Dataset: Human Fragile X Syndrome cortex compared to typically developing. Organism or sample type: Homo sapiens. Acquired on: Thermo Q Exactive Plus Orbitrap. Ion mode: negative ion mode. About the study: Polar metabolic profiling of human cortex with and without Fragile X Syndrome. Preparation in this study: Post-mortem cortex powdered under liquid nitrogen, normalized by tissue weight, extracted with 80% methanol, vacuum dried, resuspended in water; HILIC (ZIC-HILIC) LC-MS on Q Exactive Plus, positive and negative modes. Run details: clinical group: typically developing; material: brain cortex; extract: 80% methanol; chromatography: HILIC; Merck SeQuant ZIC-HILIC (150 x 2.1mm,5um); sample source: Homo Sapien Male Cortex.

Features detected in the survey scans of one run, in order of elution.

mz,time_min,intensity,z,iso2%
171.066,8.50,1.7e5,-,-
85.028,8.50,1.5e5,-,-
106.980,8.50,1.4e5,-,-
122.034,8.50,1.3e5,-,-
375.038,8.50,1.2e5,-,-
437.020,8.50,9.8e4,-,-
345.064,8.50,8.2e4,-,-
178.031,8.50,7.5e4,-,-
132.048,8.50,6.3e4,-,-
172.957,8.50,6.0e4,-,-
367.052,8.50,3.8e4,-,-
351.057,8.50,3.9e5,-,-
624.066,8.50,6.3e4,-,-
521.034,8.50,5.8e4,1,17
273.043,8.50,4.4e4,-,-
365.036,8.50,4.0e4,-,-
125.006,8.52,3.2e5,-,-
499.052,8.52,1.4e5,-,-
201.021,8.52,1.3e5,-,-
301.043,8.52,1.2e5,-,-
234.991,8.52,1.1e5,-,-
81.952,8.52,7.8e4,-,-
278.002,8.52,5.5e4,-,-
220.147,8.52,4.2e4,-,-
125.003,8.54,1.8e5,-,-
322.022,8.54,7.6e4,-,-
90.970,8.54,7.6e4,-,-
352.060,8.54,5.4e4,-,-
289.069,8.54,3.8e4,-,-
113.023,8.57,1.9e5,-,-
149.986,8.57,1.3e5,-,-
123.992,8.57,7.6e4,-,-
97.149,8.57,7.2e4,-,-
127.003,8.57,6.4e4,-,-
328.128,8.57,5.0e4,-,-
177.039,8.57,4.6e4,-,-
483.106,8.57,4.4e4,-,-
390.081,8.59,2.3e5,1,-
71.012,8.59,2.3e5,-,-
124.002,8.59,1.9e5,-,-
124.013,8.59,1.0e5,-,-
159.102,8.59,6.7e4,-,-
558.133,8.59,4.0e4,-,-
314.097,8.59,4.0e4,-,-
340.560,8.59,4.0e4,-,-
293.043,8.59,5.0e4,-,-
96.976,8.61,1.1e5,-,-
88.011,8.61,7.8e4,-,-
384.098,8.61,6.2e4,-,-
226.102,8.61,5.0e4,-,-
141.091,8.61,4.8e4,-,-
228.064,8.61,4.2e4,-,-
313.058,8.61,4.2e4,-,-
174.061,8.64,3.8e5,-,-
143.107,8.64,2.7e5,-,-
351.077,8.64,1.4e5,-,-
339.063,8.64,1.2e5,-,-
599.195,8.64,4.4e4,-,-
220.147,8.64,4.0e4,-,-
152.534,8.66,2.8e5,-,-
341.109,8.66,1.3e5,1,-
70.028,8.66,9.7e4,-,-
228.099,8.66,5.1e4,-,-
264.109,8.66,4.5e4,-,-
358.058,8.67,7.1e4,-,-
71.012,8.68,2.5e5,-,-
433.086,8.68,2.1e5,1,-
309.076,8.68,1.9e5,-,-
453.074,8.68,9.4e4,1,-
614.158,8.68,8.0e4,-,-
84.044,8.68,4.8e4,-,-
309.084,8.68,4.6e4,-,-
635.143,8.68,4.6e4,-,-
294.180,8.68,4.1e4,-,-
225.099,8.69,1.4e5,-,-
328.059,8.71,2.4e5,-,-
321.037,8.71,8.4e4,-,-
243.062,8.71,8.1e4,-,-
377.123,8.71,6.9e4,-,-
236.030,8.71,6.6e4,-,-
295.228,8.71,4.5e4,-,-
344.080,8.71,4.3e4,-,-
328.048,8.71,4.3e4,-,-
288.066,8.71,2.5e5,-,-
147.051,8.73,8.8e4,-,-
176.040,8.73,8.0e4,-,-
295.093,8.73,7.8e4,-,-
72.008,8.73,7.7e4,-,-
76.519,8.73,7.6e4,-,-
489.143,8.73,6.9e4,-,-
307.114,8.73,6.4e4,-,-
613.160,8.73,5.7e4,-,-
523.131,8.73,4.2e4,-,-
503.108,8.73,4.1e4,-,-
627.123,8.74,1.0e5,-,-
103.058,8.75,3.8e5,-,-
250.093,8.75,1.4e5,-,-
152.011,8.75,9.3e4,-,-
131.047,8.75,7.7e4,-,-
235.121,8.75,7.3e4,-,-
507.116,8.75,4.8e4,-,-
146.053,8.78,1.6e5,-,-
111.019,8.78,1.1e5,-,-
150.055,8.78,1.0e5,-,-
383.104,8.78,8.2e4,-,-
294.052,8.78,4.9e4,-,-
468.130,8.78,4.2e4,-,-
315.069,8.78,6.1e4,-,-
157.033,8.80,3.0e5,-,-
135.029,8.80,1.6e5,-,-
228.064,8.80,8.3e4,-,-
228.205,8.80,8.0e4,-,-
310.077,8.80,4.7e4,-,-
330.064,8.80,4.4e4,-,-
216.052,8.83,3.9e5,-,-
146.051,8.83,3.8e5,-,-
71.012,8.83,3.1e5,-,-
140.011,8.83,2.5e5,-,-
130.055,8.83,2.1e5,-,-
168.042,8.83,1.3e5,-,-
383.084,8.83,9.4e4,-,-
543.116,8.83,9.1e4,1,-
240.045,8.83,8.4e4,-,-
357.107,8.83,8.4e4,-,-
196.022,8.85,3.2e5,-,-
389.097,8.85,1.6e5,-,-
176.041,8.85,6.6e4,-,-
96.976,8.85,6.4e4,-,-
529.120,8.85,6.3e4,-,-
305.045,8.85,5.4e4,-,-
451.087,8.85,9.2e4,1,-
429.105,8.87,2.8e5,-,-
343.076,8.87,2.4e5,-,-
152.995,8.87,2.0e5,-,-
158.126,8.87,9.9e4,-,-
276.109,8.87,8.9e4,1,-
343.064,8.88,6.9e4,1,-
147.042,8.90,3.0e5,-,-
478.090,8.90,2.8e5,1,-
222.044,8.90,1.9e5,-,-
411.079,8.90,1.9e5,-,-
122.984,8.90,1.5e5,-,-
343.091,8.90,1.2e5,-,-
283.105,8.90,8.7e4,-,-
120.011,8.90,7.6e4,-,-
271.228,8.90,5.8e4,-,-
317.285,8.90,5.0e4,-,-
364.130,8.90,5.0e4,-,-
285.271,8.90,4.7e4,-,-
612.171,8.90,9.6e4,-,-
532.155,8.90,4.7e4,1,-
96.992,8.92,3.1e5,-,-
397.115,8.92,2.0e5,1,-
315.081,8.92,1.5e5,-,-
558.065,8.92,1.4e5,-,-
186.025,8.92,1.3e5,-,-
572.163,8.92,1.1e5,1,-
387.066,8.92,7.6e4,-,-
318.023,8.92,6.9e4,-,-
228.064,8.92,5.4e4,-,-
166.028,8.94,2.7e5,-,-
70.028,8.94,1.8e5,-,-
126.030,8.94,1.8e5,-,-
329.112,8.94,1.3e5,-,-
176.040,8.94,1.1e5,-,-
78.957,8.94,9.1e4,-,-
676.092,8.95,3.8e4,-,-
115.022,8.97,3.8e5,-,-
371.071,8.97,2.6e5,-,-
165.040,8.97,8.0e4,-,-
331.046,8.97,6.5e4,-,-
221.012,8.97,6.5e4,-,-
569.129,8.97,6.1e4,1,-
110.071,8.99,1.5e5,-,-
113.043,8.99,1.4e5,-,-
283.059,8.99,1.2e5,-,-
347.058,8.99,6.9e4,-,-
267.233,8.99,6.5e4,-,-
412.082,8.99,5.2e4,-,-
677.094,8.99,5.1e4,-,-
389.144,8.99,4.3e4,-,-
613.176,8.99,4.2e4,-,-
318.060,8.99,4.0e4,-,-
354.072,8.99,5.2e4,-,-
71.012,9.01,3.8e5,-,-
272.054,9.01,2.0e5,1,-
429.030,9.01,9.1e4,-,-
408.044,9.01,7.7e4,-,-
480.184,9.01,6.1e4,1,-
323.092,9.01,5.9e4,-,-
247.039,9.01,5.6e4,-,-
500.072,9.01,5.3e4,-,-
526.086,9.01,4.2e4,-,-
634.154,9.02,8.3e4,1,-
335.003,9.02,5.5e4,-,-
195.124,9.04,1.9e5,-,-
662.149,9.04,8.6e4,-,-
304.115,9.04,6.2e4,-,-
372.074,9.04,5.2e4,-,-
286.061,9.04,4.6e4,-,-
250.145,9.04,4.4e4,-,-
408.150,9.04,4.0e4,-,-
580.059,9.04,3.9e4,-,-
362.998,9.04,3.8e4,-,-
240.112,9.06,2.7e5,-,-
427.026,9.06,2.3e5,-,-
368.036,9.06,1.3e5,-,-
329.060,9.06,1.2e5,-,-
267.072,9.06,1.2e5,-,-
436.145,9.06,9.8e4,1,-
301.065,9.06,8.9e4,-,-
374.158,9.06,5.2e4,-,-
73.028,9.08,3.2e5,-,-
334.126,9.08,1.6e5,-,-
132.034,9.08,1.4e5,-,-
133.026,9.08,8.6e4,-,-
162.957,9.08,6.7e4,-,-
472.063,9.08,6.5e4,-,-
261.097,9.11,6.6e4,-,-
74.992,9.11,6.3e4,-,-
330.575,9.11,4.2e4,-,-
659.114,9.11,6.7e4,1,-
506.139,9.11,4.7e4,-,-
239.023,9.11,4.0e4,-,-
479.237,9.13,1.4e5,1,-
353.076,9.13,9.4e4,-,-
239.125,9.13,9.1e4,-,-
80.964,9.13,6.4e4,-,-
239.098,9.13,5.2e4,-,-
322.983,9.13,4.8e4,-,-
138.019,9.13,4.5e4,-,-
365.002,9.14,1.2e5,1,-
537.017,9.14,3.7e4,-,-
174.015,9.16,1.3e5,-,-
620.138,9.16,1.0e5,1,-
488.104,9.16,8.7e4,-,-
211.001,9.16,6.6e4,-,-
217.083,9.16,5.8e4,-,-
202.035,9.16,5.7e4,-,-
433.111,9.16,7.1e4,-,-
212.962,9.18,2.7e5,-,-
186.040,9.18,9.8e4,-,-
402.987,9.18,9.0e4,1,-
278.088,9.18,7.5e4,-,-
320.987,9.18,7.3e4,-,-
366.966,9.18,6.3e4,-,-
131.980,9.18,4.7e4,-,-
213.143,9.18,4.3e4,-,-
275.108,9.18,5.5e4,-,-
426.162,9.18,4.7e4,-,-
154.011,9.20,2.8e5,-,-
248.984,9.20,2.8e5,-,-
304.044,9.20,2.4e5,1,-
326.026,9.20,1.2e5,1,-
394.134,9.20,8.2e4,-,-
115.039,9.20,6.9e4,-,-
462.102,9.20,6.1e4,-,-
173.118,9.20,4.0e4,-,-
445.052,9.21,2.4e5,1,-
513.123,9.21,7.2e4,1,-
99.007,9.23,2.9e5,-,-
287.050,9.23,1.8e5,1,-
326.961,9.23,1.4e5,1,7
132.024,9.23,1.1e5,-,-
495.043,9.23,9.4e4,1,-
446.118,9.23,8.6e4,-,-
308.099,9.23,6.8e4,1,-
247.093,9.23,5.8e4,-,-
341.005,9.23,4.6e4,-,-
287.037,9.23,4.1e4,-,-
324.032,9.23,8.7e4,-,-
121.028,9.25,2.9e5,-,-
322.045,9.25,2.2e5,1,-
302.534,9.25,1.7e5,2,-
268.086,9.25,1.3e5,-,-
205.960,9.25,1.1e5,-,-
231.118,9.25,9.7e4,-,-
580.122,9.25,8.0e4,1,-
230.022,9.25,4.6e4,-,-
145.086,9.25,4.4e4,-,-
503.162,9.25,4.4e4,-,-
100.039,9.25,4.3e4,-,-
362.032,9.25,4.1e4,-,-
615.148,9.25,4.0e4,-,-
207.955,9.25,3.8e4,-,-
220.178,9.25,3.8e4,-,-
337.056,9.26,4.3e4,-,-
243.098,9.27,1.6e5,-,-
174.050,9.27,1.1e5,-,-
127.050,9.27,7.3e4,-,-
299.073,9.27,6.5e4,-,-
429.058,9.27,5.1e4,-,-
474.147,9.27,4.5e4,1,-
296.038,9.27,4.4e4,-,-
157.051,9.27,4.2e4,-,-
628.057,9.28,6.4e4,-,-
614.144,9.30,1.4e5,-,-
176.027,9.30,8.2e4,-,-
153.091,9.30,4.0e4,-,-
177.039,9.32,1.4e5,-,-
119.022,9.32,9.1e4,-,-
328.981,9.32,8.8e4,1,-
154.946,9.32,6.0e4,-,-
233.078,9.35,2.1e5,-,-
190.017,9.35,1.5e5,-,-
85.028,9.35,1.5e5,-,-
172.957,9.35,1.4e5,-,-
203.067,9.35,1.3e5,-,-
280.104,9.35,5.3e4,-,-
345.214,9.35,4.0e4,-,-
174.116,9.35,3.7e4,-,-
109.039,9.37,3.3e5,-,-
132.056,9.37,3.2e5,-,-
145.051,9.37,2.7e5,-,-
83.024,9.37,2.2e5,-,-
131.035,9.37,1.5e5,-,-
163.061,9.37,1.4e5,-,-
92.024,9.37,1.3e5,-,-
136.051,9.37,1.3e5,-,-
82.028,9.37,1.3e5,-,-
133.051,9.37,1.3e5,-,-
86.023,9.37,1.2e5,-,-
118.040,9.37,1.2e5,-,-
171.066,9.37,1.1e5,-,-
90.970,9.37,1.1e5,-,-
74.992,9.37,9.5e4,-,-
108.019,9.37,9.2e4,-,-
96.976,9.37,9.1e4,-,-
130.040,9.37,8.8e4,-,-
81.044,9.37,8.3e4,-,-
82.040,9.37,8.0e4,-,-
110.035,9.37,8.0e4,-,-
242.078,9.37,6.4e4,-,-
361.173,9.37,4.7e4,-,-
213.078,9.37,4.6e4,-,-
137.060,9.37,3.8e4,-,-
93.008,9.37,3.8e4,-,-
113.034,9.37,3.6e4,-,-
251.004,9.38,1.1e5,-,-
172.024,9.40,3.1e5,-,-
229.083,9.40,2.2e5,1,-
259.042,9.40,1.0e5,1,-
303.131,9.40,8.9e4,1,-
217.989,9.40,5.5e4,-,-
198.954,9.40,5.5e4,-,-
117.023,9.40,5.3e4,-,-
122.024,9.40,4.0e4,-,-
260.999,9.40,3.8e4,-,-
259.141,9.40,3.8e4,-,-
290.100,9.40,7.8e4,-,-
303.013,9.40,4.3e4,-,-
260.089,9.42,1.6e5,-,-
289.116,9.42,7.0e4,1,-
195.050,9.42,5.5e4,-,-
381.091,9.42,4.5e4,-,-
281.031,9.42,4.0e4,-,-
161.993,9.42,3.9e4,-,-
246.968,9.42,3.7e4,-,-
485.082,9.42,3.6e4,1,-
275.125,9.44,1.2e5,-,-
259.971,9.44,1.1e5,-,-
278.034,9.44,9.5e4,-,-
111.008,9.44,9.3e4,-,-
203.001,9.44,8.4e4,-,-
241.012,9.44,6.7e4,-,-
463.115,9.45,1.3e5,-,-
399.047,9.45,5.3e4,-,-
297.956,9.45,4.4e4,-,-
168.990,9.47,3.6e5,-,-
221.012,9.47,1.7e5,-,-
325.078,9.47,9.7e4,1,-
234.914,9.47,6.9e4,-,-
202.942,9.47,5.2e4,-,-
396.115,9.47,4.9e4,1,-
110.999,9.47,4.6e4,-,-
252.924,9.47,4.5e4,-,-
191.997,9.47,3.9e4,-,-
243.027,9.47,1.5e5,1,-
231.027,9.47,1.4e5,-,-
421.006,9.47,5.8e4,-,-
357.948,9.47,5.5e4,-,-
341.005,9.47,3.9e4,-,-
268.984,9.49,1.0e5,-,-
171.040,9.49,1.0e5,-,-
377.922,9.49,6.0e4,-,-
300.040,9.49,5.7e4,1,-
89.020,9.49,5.7e4,-,-
154.086,9.49,5.3e4,-,-
388.065,9.49,5.3e4,-,-
145.013,9.49,4.7e4,-,-
107.049,9.49,4.3e4,-,-
336.994,9.49,4.2e4,-,-
253.050,9.52,3.0e5,1,-
98.973,9.52,1.8e5,-,-
266.968,9.52,1.1e5,-,-
326.989,9.52,1.1e5,-,-
197.012,9.52,3.9e4,-,-
445.017,9.52,1.8e5,1,-
260.024,9.52,1.5e5,-,-
348.044,9.52,1.1e5,-,-
